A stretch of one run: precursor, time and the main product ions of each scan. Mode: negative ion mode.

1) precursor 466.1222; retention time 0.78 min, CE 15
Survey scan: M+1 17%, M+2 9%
pic 124.0076 / 100; pic 128.0353 / 90; pic 79.9572 / 12; pic 125.0099 / 7; pic 59.0148 / 5; pic 179.0559 / 4; pic 146.9824 / 4; pic 272.0861 / 4
pic 71.0135 / 4; pic 161.0439 / 3; pic 221.0683 / 3; pic 321.1243 / 3; pic 252.0424 / 3; pic 300.0117 / 3; pic 97.0304 / 3; pic 126.0027 / 3
pic 113.0244 / 2; pic 170.8728 / 2; pic 192.9917 / 2; pic 181.9902 / 2; pic 186.0135 / 2; pic 64.9698 / 2

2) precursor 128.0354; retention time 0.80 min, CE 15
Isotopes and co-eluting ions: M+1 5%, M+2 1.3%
pic 128.0384 / 100

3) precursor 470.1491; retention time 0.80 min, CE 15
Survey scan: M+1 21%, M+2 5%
pic 221.0695 / 100; pic 97.0312 / 48; pic 316.0535 / 45; pic 119.0361 / 43; pic 128.0915 / 36; pic 128.0337 / 34; pic 384.0745 / 33; pic 78.9588 / 30
pic 101.0239 / 28; pic 92.9293 / 23; pic 186.9399 / 23; pic 187.0755 / 23; pic 333.0591 / 23; pic 289.1401 / 21; pic 79.0833 / 20; pic 124.0066 / 19
pic 124.0398 / 19; pic 131.0440 / 19; pic 131.0365 / 18; pic 200.0007 / 17; pic 128.0376 / 16; pic 322.8879 / 15

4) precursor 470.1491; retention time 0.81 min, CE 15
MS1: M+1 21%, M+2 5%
pic 150.0186 / 100; pic 139.0020 / 96; pic 124.0077 / 77; pic 124.0129 / 76; pic 309.9629 / 72; pic 323.0263 / 62; pic 310.9489 / 46; pic 312.9763 / 46
pic 101.0231 / 39; pic 128.0378 / 39; pic 230.0793 / 38; pic 135.0313 / 36; pic 182.9680 / 35; pic 193.0318 / 32; pic 396.0432 / 31; pic 162.0467 / 28
pic 409.0082 / 26; pic 112.0130 / 23; pic 173.1053 / 22; pic 414.3420 / 22; pic 80.9874 / 21; pic 229.1193 / 21

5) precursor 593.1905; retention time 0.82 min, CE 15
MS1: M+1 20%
pic 463.9763 / 100; pic 464.9754 / 44; pic 505.9870 / 43; pic 346.0534 / 30; pic 328.9265 / 29; pic 328.9206 / 29; pic 221.0667 / 27; pic 448.0037 / 27
pic 366.0155 / 20; pic 210.9997 / 19; pic 445.9670 / 16; pic 384.0342 / 14; pic 179.0549 / 14; pic 260.9074 / 14; pic 78.9603 / 13; pic 346.0473 / 13
pic 262.0340 / 13; pic 329.0419 / 13; pic 383.1190 / 12; pic 506.9919 / 11; pic 312.9507 / 11; pic 173.0074 / 9

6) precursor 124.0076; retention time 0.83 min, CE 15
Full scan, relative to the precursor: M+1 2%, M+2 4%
pic 124.0090 / 100; pic 79.9549 / 39

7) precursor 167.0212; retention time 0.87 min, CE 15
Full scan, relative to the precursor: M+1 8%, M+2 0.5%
pic 167.0218 / 100; pic 124.0147 / 95; pic 97.0060 / 42; pic 96.0209 / 23; pic 79.9592 / 18; pic 78.9569 / 16; pic 116.0746 / 15; pic 125.1551 / 10

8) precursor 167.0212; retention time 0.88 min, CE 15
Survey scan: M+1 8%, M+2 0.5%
pic 124.0141 / 100; pic 96.0188 / 45; pic 79.0864 / 34; pic 105.9765 / 20; pic 125.0352 / 17

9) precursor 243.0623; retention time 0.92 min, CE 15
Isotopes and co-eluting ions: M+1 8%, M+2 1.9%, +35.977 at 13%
pic 122.0250 / 100; pic 119.0500 / 97; pic 166.0528 / 75; pic 208.1059 / 68; pic 158.0367 / 64; pic 106.0674 / 61; pic 82.0290 / 41; pic 78.9581 / 40
pic 70.9123 / 32; pic 140.0341 / 32; pic 165.0532 / 29; pic 94.0304 / 28; pic 83.0330 / 25

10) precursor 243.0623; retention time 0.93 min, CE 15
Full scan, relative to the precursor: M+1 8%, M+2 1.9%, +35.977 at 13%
pic 124.0081 / 100; pic 115.0208 / 75; pic 124.0379 / 75; pic 171.0060 / 68; pic 156.0092 / 55; pic 189.0551 / 55; pic 152.9969 / 49; pic 187.0429 / 49
pic 79.9564 / 42; pic 78.9574 / 28; pic 166.0509 / 28; pic 154.0643 / 26

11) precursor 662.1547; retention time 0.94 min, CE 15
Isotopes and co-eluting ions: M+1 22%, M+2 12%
pic 662.1526 / 100; pic 168.0298 / 73; pic 527.2997 / 72; pic 113.0273 / 41; pic 494.5680 / 41; pic 346.0532 / 39; pic 480.8697 / 31; pic 199.0231 / 31
pic 317.0259 / 29; pic 316.0466 / 28; pic 112.9854 / 27; pic 325.7403 / 26; pic 134.0488 / 25; pic 588.2081 / 25; pic 616.8809 / 25; pic 235.0937 / 24
pic 617.9472 / 24; pic 409.0390 / 23; pic 178.9065 / 22; pic 304.9145 / 22; pic 350.8382 / 21; pic 227.0681 / 20

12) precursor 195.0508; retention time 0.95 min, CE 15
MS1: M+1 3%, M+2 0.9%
pic 128.0682 / 100; pic 111.5699 / 65

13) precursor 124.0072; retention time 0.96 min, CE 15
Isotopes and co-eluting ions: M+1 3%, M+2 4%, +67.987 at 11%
pic 80.5127 / 100; pic 79.9591 / 65; pic 124.0091 / 65

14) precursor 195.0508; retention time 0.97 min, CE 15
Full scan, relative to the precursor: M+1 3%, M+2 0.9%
pic 138.0806 / 100; pic 131.0925 / 33; pic 195.0524 / 33

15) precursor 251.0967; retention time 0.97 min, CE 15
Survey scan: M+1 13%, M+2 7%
pic 169.0285 / 100; pic 168.0287 / 94; pic 131.0828 / 90; pic 186.0108 / 90; pic 116.0758 / 84; pic 189.1123 / 68; pic 187.1043 / 58; pic 124.0543 / 54
pic 133.0514 / 54; pic 172.0860 / 38; pic 101.0322 / 36; pic 130.0320 / 36; pic 91.0746 / 34; pic 79.0141 / 30

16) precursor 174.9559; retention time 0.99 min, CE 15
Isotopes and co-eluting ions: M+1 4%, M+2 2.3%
pic 50.1770 / 100

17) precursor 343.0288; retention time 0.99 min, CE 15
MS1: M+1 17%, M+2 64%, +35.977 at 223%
pic 134.0474 / 100; pic 78.9593 / 52; pic 96.9704 / 52; pic 78.9568 / 22; pic 166.0183 / 13; pic 107.0375 / 13; pic 147.0460 / 10; pic 232.8498 / 10
pic 162.9310 / 10; pic 250.8596 / 8; pic 194.9348 / 8; pic 185.9067 / 7; pic 127.0480 / 6; pic 244.1667 / 6; pic 150.9818 / 6; pic 162.8932 / 6
pic 211.0031 / 6; pic 152.9982 / 5; pic 118.9012 / 5; pic 230.9673 / 5; pic 124.0058 / 5; pic 185.0152 / 4

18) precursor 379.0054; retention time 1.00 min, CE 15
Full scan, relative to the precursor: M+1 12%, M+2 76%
pic 180.0596 / 100; pic 286.8838 / 97; pic 344.0286 / 73; pic 78.9593 / 70; pic 182.0440 / 70; pic 314.0570 / 68; pic 345.6744 / 58; pic 302.0043 / 54
pic 282.0465 / 51; pic 83.0127 / 49; pic 119.0365 / 48; pic 143.0466 / 48; pic 125.0114 / 47; pic 134.0439 / 46; pic 161.0435 / 44; pic 253.9458 / 42
pic 149.9820 / 37; pic 124.0082 / 37; pic 171.0090 / 34; pic 362.7253 / 32; pic 259.1295 / 30; pic 351.0602 / 30

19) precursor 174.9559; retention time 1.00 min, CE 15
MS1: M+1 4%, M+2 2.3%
pic 78.9174 / 100

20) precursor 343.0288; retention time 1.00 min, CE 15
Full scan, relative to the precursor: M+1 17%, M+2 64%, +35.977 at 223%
pic 134.0473 / 100; pic 78.9591 / 55; pic 107.0364 / 33; pic 96.9688 / 28; pic 192.9933 / 14; pic 211.0031 / 12; pic 150.9802 / 12; pic 79.0488 / 9
pic 171.0060 / 8; pic 283.9608 / 8; pic 194.9622 / 7; pic 166.0210 / 7; pic 152.9274 / 6; pic 282.2840 / 6; pic 258.9287 / 6; pic 301.1886 / 5
pic 136.0350 / 5; pic 152.9947 / 5; pic 186.9207 / 4; pic 327.0039 / 4; pic 133.0136 / 4; pic 163.0488 / 4

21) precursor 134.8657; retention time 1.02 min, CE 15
pic 92.0251 / 100

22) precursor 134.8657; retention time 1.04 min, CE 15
pic 92.0231 / 100; pic 71.0592 / 79; pic 58.4601 / 49; pic 134.8643 / 38; pic 56.3689 / 36

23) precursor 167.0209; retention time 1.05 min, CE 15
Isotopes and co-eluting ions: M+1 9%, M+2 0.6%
pic 124.0145 / 100; pic 96.0187 / 90; pic 167.0193 / 90; pic 126.0050 / 39

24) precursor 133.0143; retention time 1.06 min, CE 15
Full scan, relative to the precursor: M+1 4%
pic 92.0251 / 100; pic 107.0253 / 31

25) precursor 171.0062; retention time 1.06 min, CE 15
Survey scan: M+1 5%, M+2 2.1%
pic 89.0240 / 100

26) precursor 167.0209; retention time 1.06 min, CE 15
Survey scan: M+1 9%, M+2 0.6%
pic 148.8979 / 100; pic 124.0151 / 64; pic 167.0235 / 56

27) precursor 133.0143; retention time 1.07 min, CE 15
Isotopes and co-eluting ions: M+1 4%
pic 71.0141 / 100

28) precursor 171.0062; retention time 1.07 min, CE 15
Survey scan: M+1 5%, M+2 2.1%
pic 78.9621 / 100; pic 171.0088 / 68; pic 96.9706 / 51

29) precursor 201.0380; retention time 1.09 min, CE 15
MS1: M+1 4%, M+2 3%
pic 149.8267 / 100; pic 76.9832 / 47; pic 128.9648 / 42; pic 187.9924 / 37; pic 89.0268 / 32

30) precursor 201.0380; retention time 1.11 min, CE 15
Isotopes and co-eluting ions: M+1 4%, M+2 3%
pic 129.0203 / 100; pic 68.9924 / 71; pic 157.0102 / 44; pic 165.0662 / 44; pic 89.0237 / 39

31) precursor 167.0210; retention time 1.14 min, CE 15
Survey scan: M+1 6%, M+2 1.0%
pic 124.0152 / 100

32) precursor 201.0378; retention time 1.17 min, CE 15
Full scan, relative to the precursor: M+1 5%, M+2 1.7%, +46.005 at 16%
pic 116.0075 / 100; pic 130.9913 / 78; pic 159.9965 / 49; pic 187.9883 / 46; pic 155.9498 / 43

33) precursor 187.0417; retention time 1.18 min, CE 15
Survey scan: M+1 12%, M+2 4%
pic 187.0428 / 100; pic 161.8939 / 39; pic 128.0338 / 32; pic 114.0219 / 30; pic 115.0253 / 23

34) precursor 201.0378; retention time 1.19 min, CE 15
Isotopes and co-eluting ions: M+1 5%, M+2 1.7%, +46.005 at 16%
pic 187.9917 / 100; pic 89.0248 / 46; pic 145.0603 / 30; pic 134.0232 / 25; pic 154.9922 / 19; pic 114.9972 / 16; pic 130.9920 / 15

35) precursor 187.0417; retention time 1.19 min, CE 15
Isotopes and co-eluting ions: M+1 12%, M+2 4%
pic 115.0208 / 100; pic 187.0400 / 20; pic 114.9035 / 4; pic 87.0109 / 4

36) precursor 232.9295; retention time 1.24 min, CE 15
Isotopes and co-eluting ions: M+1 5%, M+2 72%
pic 92.0251 / 100; pic 135.0297 / 80; pic 136.0309 / 17; pic 232.9272 / 10; pic 122.0730 / 8; pic 160.9547 / 6; pic 198.9507 / 6; pic 177.0543 / 5
pic 199.8797 / 5; pic 106.0290 / 4; pic 189.9226 / 4; pic 93.0261 / 3; pic 132.8669 / 3; pic 113.9634 / 3; pic 167.8667 / 3; pic 182.1412 / 3

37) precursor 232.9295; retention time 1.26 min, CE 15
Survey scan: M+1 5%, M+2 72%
pic 135.0314 / 100; pic 92.0266 / 94; pic 171.9105 / 16; pic 177.0516 / 16; pic 232.9270 / 12; pic 133.0162 / 9; pic 191.9246 / 9; pic 230.9587 / 7
pic 65.0158 / 7; pic 161.8926 / 5; pic 127.0527 / 5; pic 164.8934 / 4; pic 103.0040 / 4; pic 162.8920 / 4; pic 145.8922 / 3

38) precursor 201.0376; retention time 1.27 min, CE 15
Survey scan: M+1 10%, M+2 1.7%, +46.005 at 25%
pic 187.9910 / 100; pic 141.2922 / 38; pic 174.9826 / 16; pic 114.4896 / 15

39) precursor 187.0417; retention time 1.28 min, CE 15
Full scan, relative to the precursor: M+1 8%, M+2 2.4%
pic 115.0208 / 100; pic 128.0349 / 74; pic 87.0106 / 66; pic 187.0408 / 53; pic 144.0458 / 25

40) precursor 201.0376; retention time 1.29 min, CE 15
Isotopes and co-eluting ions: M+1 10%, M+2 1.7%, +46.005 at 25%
pic 187.9884 / 100; pic 89.0242 / 54; pic 93.0087 / 34; pic 158.9866 / 27

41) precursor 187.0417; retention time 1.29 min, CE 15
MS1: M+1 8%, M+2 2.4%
pic 115.0235 / 100; pic 163.0745 / 40; pic 128.0321 / 22; pic 108.0450 / 21; pic 114.0261 / 14; pic 102.0560 / 12; pic 117.0263 / 11; pic 142.9646 / 11

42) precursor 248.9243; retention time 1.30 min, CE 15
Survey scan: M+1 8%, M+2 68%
pic 151.0262 / 100; pic 108.0205 / 34; pic 248.9250 / 6; pic 205.9210 / 6; pic 128.0354 / 5; pic 123.9023 / 5; pic 177.9223 / 4; pic 133.0136 / 4
pic 192.0688 / 4; pic 207.9142 / 3; pic 232.9122 / 2

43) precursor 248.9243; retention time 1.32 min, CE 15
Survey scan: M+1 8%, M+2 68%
pic 151.0265 / 100; pic 108.0207 / 41; pic 248.9221 / 6; pic 152.0277 / 5; pic 205.9176 / 4; pic 207.9195 / 4; pic 123.0448 / 3; pic 123.9028 / 3
pic 133.0143 / 2; pic 125.8997 / 2; pic 135.0288 / 2

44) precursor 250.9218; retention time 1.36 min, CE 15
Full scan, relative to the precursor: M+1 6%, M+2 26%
pic 151.0250 / 100; pic 108.0207 / 50; pic 152.0275 / 9; pic 250.9200 / 8; pic 125.8997 / 7; pic 207.9160 / 4; pic 200.8604 / 4; pic 209.9121 / 3
pic 134.0185 / 3; pic 139.0024 / 3; pic 124.0521 / 3; pic 110.8622 / 3; pic 123.9010 / 2; pic 150.0193 / 2

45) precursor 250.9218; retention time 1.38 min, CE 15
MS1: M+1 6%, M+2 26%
pic 151.0264 / 100; pic 108.0195 / 13; pic 207.9171 / 8; pic 96.9705 / 7; pic 152.0277 / 7; pic 125.9020 / 5; pic 207.9130 / 5; pic 234.9529 / 4
pic 133.0115 / 3; pic 232.9153 / 3; pic 153.0267 / 3; pic 179.9219 / 3

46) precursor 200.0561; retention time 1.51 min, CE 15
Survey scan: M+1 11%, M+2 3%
pic 67.2924 / 100

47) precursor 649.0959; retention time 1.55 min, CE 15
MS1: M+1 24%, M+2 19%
pic 649.0968 / 100; pic 344.0294 / 95; pic 342.0164 / 77; pic 252.0392 / 63; pic 183.0188 / 23; pic 264.0418 / 23; pic 344.0129 / 16; pic 266.0567 / 16
pic 153.0685 / 15; pic 310.0388 / 15; pic 128.0358 / 12; pic 310.0483 / 11; pic 223.0122 / 11; pic 165.9921 / 11; pic 127.0904 / 9; pic 345.0317 / 9
pic 197.0343 / 8; pic 235.0106 / 8; pic 241.0111 / 8; pic 253.0444 / 7; pic 306.0797 / 7; pic 310.0331 / 7

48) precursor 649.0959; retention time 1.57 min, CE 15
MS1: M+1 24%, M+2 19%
pic 649.0965 / 100; pic 344.0320 / 65; pic 342.0149 / 57; pic 252.0394 / 41; pic 310.0434 / 40; pic 183.0177 / 15; pic 310.0331 / 12; pic 343.0193 / 9
pic 306.0736 / 8; pic 235.0101 / 8; pic 237.0266 / 7; pic 128.0361 / 7; pic 269.0000 / 7; pic 345.0323 / 6; pic 209.0328 / 6; pic 266.0532 / 6
pic 346.0277 / 6; pic 369.0797 / 6; pic 277.7401 / 5; pic 241.0059 / 5; pic 165.9901 / 5; pic 375.9987 / 5

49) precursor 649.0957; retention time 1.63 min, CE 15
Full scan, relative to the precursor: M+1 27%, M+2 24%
pic 649.0969 / 100; pic 342.0154 / 75; pic 344.0304 / 35; pic 310.0428 / 31; pic 252.0387 / 28; pic 183.0173 / 18; pic 344.0110 / 11; pic 346.0296 / 10
pic 310.0331 / 8; pic 235.0120 / 8; pic 343.0179 / 8; pic 345.0366 / 7; pic 266.0512 / 7; pic 223.0120 / 6; pic 197.0251 / 6; pic 306.0745 / 6
pic 312.0417 / 5; pic 209.0347 / 5; pic 128.0364 / 5; pic 298.0409 / 5; pic 311.0421 / 5; pic 312.3440 / 4

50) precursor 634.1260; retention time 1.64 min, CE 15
pic 326.0421 / 100; pic 328.0566 / 86; pic 634.1257 / 71; pic 236.0645 / 47; pic 294.0696 / 40; pic 167.0437 / 26; pic 193.0591 / 20; pic 329.0607 / 18
pic 327.0447 / 16; pic 250.0806 / 13; pic 207.0391 / 13; pic 330.0538 / 13; pic 238.0794 / 12; pic 221.0532 / 11; pic 181.0587 / 10; pic 360.0288 / 10
pic 150.0171 / 9; pic 219.0388 / 9; pic 295.0750 / 8; pic 504.0787 / 8; pic 237.0672 / 7; pic 615.1151 / 7

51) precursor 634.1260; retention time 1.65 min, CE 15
pic 328.0573 / 100; pic 326.0418 / 94; pic 634.1264 / 73; pic 236.0650 / 47; pic 294.0689 / 37; pic 167.0431 / 29; pic 327.0435 / 26; pic 329.0596 / 19
pic 193.0581 / 14; pic 250.0808 / 14; pic 221.0537 / 12; pic 330.0536 / 12; pic 181.0589 / 12; pic 295.0702 / 10; pic 207.0377 / 10; pic 150.0168 / 10
pic 219.0390 / 8; pic 360.0281 / 8; pic 615.1114 / 7; pic 238.0803 / 7; pic 225.0317 / 6; pic 504.0834 / 6

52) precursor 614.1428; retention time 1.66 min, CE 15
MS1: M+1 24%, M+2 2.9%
pic 306.0760 / 100; pic 272.0887 / 69; pic 308.0753 / 69; pic 614.1404 / 43; pic 307.0779 / 42; pic 254.0766 / 41; pic 143.0466 / 38; pic 210.0891 / 35
pic 128.0346 / 33; pic 308.0692 / 28; pic 255.0787 / 28; pic 274.0905 / 27; pic 273.0906 / 22; pic 144.0490 / 13; pic 309.0792 / 12; pic 180.0489 / 12
pic 211.0902 / 12; pic 179.0459 / 11; pic 99.0558 / 11; pic 153.0679 / 10; pic 340.0446 / 9; pic 74.0241 / 9

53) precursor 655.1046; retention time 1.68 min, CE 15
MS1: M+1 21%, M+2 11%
pic 655.1063 / 100; pic 306.0767 / 34; pic 326.0421 / 19; pic 328.0612 / 18; pic 254.0778 / 15; pic 272.0897 / 13; pic 167.0442 / 12; pic 236.0667 / 11
pic 348.0258 / 10; pic 210.0876 / 10; pic 193.0614 / 7; pic 238.0821 / 7; pic 128.0371 / 7; pic 307.0781 / 7; pic 160.0067 / 6; pic 143.0476 / 6
pic 316.0523 / 5; pic 304.0537 / 5; pic 128.0342 / 4; pic 637.0946 / 4; pic 317.0584 / 3; pic 181.0606 / 3

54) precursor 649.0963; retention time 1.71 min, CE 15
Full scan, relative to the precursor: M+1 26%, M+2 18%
pic 649.0975 / 100; pic 344.0313 / 71; pic 342.0158 / 69; pic 252.0398 / 25; pic 310.0476 / 19; pic 310.0381 / 18; pic 241.0150 / 12; pic 183.0175 / 11
pic 343.0158 / 11; pic 235.0132 / 10; pic 376.0039 / 7; pic 223.0129 / 7; pic 344.0097 / 7; pic 378.0032 / 6; pic 179.0479 / 6; pic 272.0885 / 6
pic 266.0561 / 6; pic 515.7631 / 6; pic 191.0231 / 5; pic 310.0271 / 5; pic 310.7204 / 4; pic 209.0348 / 4

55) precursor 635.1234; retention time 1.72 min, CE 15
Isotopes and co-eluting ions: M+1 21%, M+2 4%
pic 635.1235 / 100; pic 326.0406 / 68; pic 328.0554 / 39; pic 294.0706 / 38; pic 330.0538 / 36; pic 327.0441 / 23; pic 328.0401 / 22; pic 329.0650 / 21
pic 236.0654 / 17; pic 250.0801 / 14; pic 167.0430 / 14; pic 329.0565 / 14; pic 295.0735 / 10; pic 181.0591 / 10; pic 150.0183 / 10; pic 238.0825 / 9
pic 193.0594 / 9; pic 248.0654 / 9; pic 221.0514 / 9; pic 308.0357 / 7; pic 253.0252 / 7; pic 346.0569 / 6

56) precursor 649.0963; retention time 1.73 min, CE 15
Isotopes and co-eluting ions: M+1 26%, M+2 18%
pic 649.0951 / 100; pic 342.0165 / 69; pic 344.0316 / 52; pic 310.0450 / 28; pic 252.0396 / 21; pic 343.0162 / 20; pic 310.0343 / 20; pic 183.0182 / 16
pic 209.0319 / 10; pic 235.0139 / 9; pic 266.0526 / 9; pic 298.0367 / 7; pic 167.0451 / 6; pic 272.0844 / 5; pic 292.0289 / 5; pic 264.0408 / 4
pic 120.9504 / 4; pic 213.9518 / 4; pic 241.0147 / 4; pic 520.0543 / 4; pic 326.0422 / 4; pic 254.0377 / 4

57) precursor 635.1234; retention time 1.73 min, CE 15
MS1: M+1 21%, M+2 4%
pic 635.1205 / 100; pic 326.0411 / 55; pic 328.0563 / 41; pic 236.0656 / 26; pic 328.0396 / 25; pic 330.0572 / 24; pic 329.0602 / 23; pic 327.0464 / 21
pic 294.0709 / 16; pic 193.0597 / 13; pic 167.0434 / 12; pic 175.0496 / 12; pic 237.0696 / 11; pic 295.0784 / 11; pic 295.0668 / 10; pic 221.0537 / 9
pic 276.0602 / 9; pic 238.0807 / 9; pic 616.1085 / 8; pic 219.0399 / 8; pic 181.0596 / 8; pic 236.0605 / 8

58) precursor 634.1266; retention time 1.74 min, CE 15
pic 328.0577 / 100; pic 326.0412 / 99; pic 634.1257 / 62; pic 294.0702 / 56; pic 236.0646 / 35; pic 327.0448 / 23; pic 329.0606 / 22; pic 167.0439 / 18
pic 250.0808 / 17; pic 238.0805 / 14; pic 207.0386 / 12; pic 295.0724 / 12; pic 193.0596 / 12; pic 221.0552 / 11; pic 219.0388 / 10; pic 360.0286 / 9
pic 181.0604 / 9; pic 253.0269 / 8; pic 615.1151 / 7; pic 248.0654 / 6; pic 225.0336 / 6; pic 128.0368 / 6

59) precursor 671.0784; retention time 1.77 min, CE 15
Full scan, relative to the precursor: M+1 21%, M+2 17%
pic 671.0807 / 100; pic 306.0767 / 52; pic 272.0889 / 26; pic 328.0573 / 26; pic 326.0431 / 18; pic 254.0774 / 17; pic 143.0472 / 15; pic 236.0652 / 13
pic 197.0545 / 12; pic 606.1139 / 11; pic 167.0412 / 10; pic 160.0090 / 10; pic 179.0460 / 9; pic 135.0556 / 9; pic 210.0880 / 8; pic 193.0578 / 8
pic 242.0131 / 7; pic 326.0109 / 7; pic 128.0353 / 7; pic 192.9861 / 7; pic 461.0622 / 6; pic 500.0585 / 6

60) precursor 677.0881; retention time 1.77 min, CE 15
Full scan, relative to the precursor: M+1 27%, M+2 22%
pic 328.0583 / 100; pic 677.0906 / 90; pic 326.0424 / 60; pic 294.0724 / 33; pic 167.0433 / 32; pic 236.0657 / 29; pic 238.0812 / 14; pic 329.0612 / 13
pic 219.0388 / 12; pic 330.0537 / 11; pic 329.0546 / 10; pic 150.0168 / 10; pic 193.0601 / 9; pic 225.0326 / 9; pic 329.0457 / 9; pic 250.0793 / 9
pic 207.0376 / 9; pic 253.0250 / 8; pic 232.9589 / 7; pic 173.0331 / 7; pic 251.0120 / 7; pic 328.0347 / 7

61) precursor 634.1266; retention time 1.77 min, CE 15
pic 326.0422 / 100; pic 328.0573 / 78; pic 294.0705 / 56; pic 634.1267 / 55; pic 236.0646 / 40; pic 327.0454 / 23; pic 329.0580 / 21; pic 167.0442 / 18
pic 181.0595 / 14; pic 193.0597 / 13; pic 360.0294 / 12; pic 250.0803 / 10; pic 150.0169 / 10; pic 328.0356 / 9; pic 221.0541 / 9; pic 207.0386 / 9
pic 238.0789 / 8; pic 330.0525 / 8; pic 219.0368 / 7; pic 276.0594 / 6; pic 194.0626 / 5; pic 295.0738 / 5

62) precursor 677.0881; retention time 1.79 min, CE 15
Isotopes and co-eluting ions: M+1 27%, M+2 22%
pic 677.0870 / 100; pic 328.0586 / 83; pic 326.0421 / 57; pic 294.0702 / 52; pic 236.0645 / 46; pic 328.0510 / 34; pic 181.0589 / 18; pic 221.0539 / 18
pic 207.0375 / 16; pic 329.0640 / 16; pic 193.0583 / 16; pic 167.0428 / 15; pic 238.0805 / 11; pic 253.0255 / 10; pic 203.0439 / 10; pic 250.0809 / 9
pic 150.0167 / 7; pic 191.0512 / 7; pic 360.0329 / 7; pic 306.0809 / 6; pic 133.0199 / 6; pic 658.0840 / 6

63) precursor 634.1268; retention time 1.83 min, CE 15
pic 326.0423 / 100; pic 328.0574 / 96; pic 634.1282 / 79; pic 294.0707 / 65; pic 236.0648 / 53; pic 327.0445 / 28; pic 167.0439 / 28; pic 221.0532 / 26
pic 329.0620 / 22; pic 193.0589 / 18; pic 360.0320 / 15; pic 181.0587 / 15; pic 150.0169 / 12; pic 237.0667 / 10; pic 295.0723 / 10; pic 207.0390 / 10
pic 250.0814 / 9; pic 248.0648 / 8; pic 330.0553 / 8; pic 128.0346 / 7; pic 504.0805 / 6; pic 616.1196 / 6

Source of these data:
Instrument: Waters SYNAPT G2-S
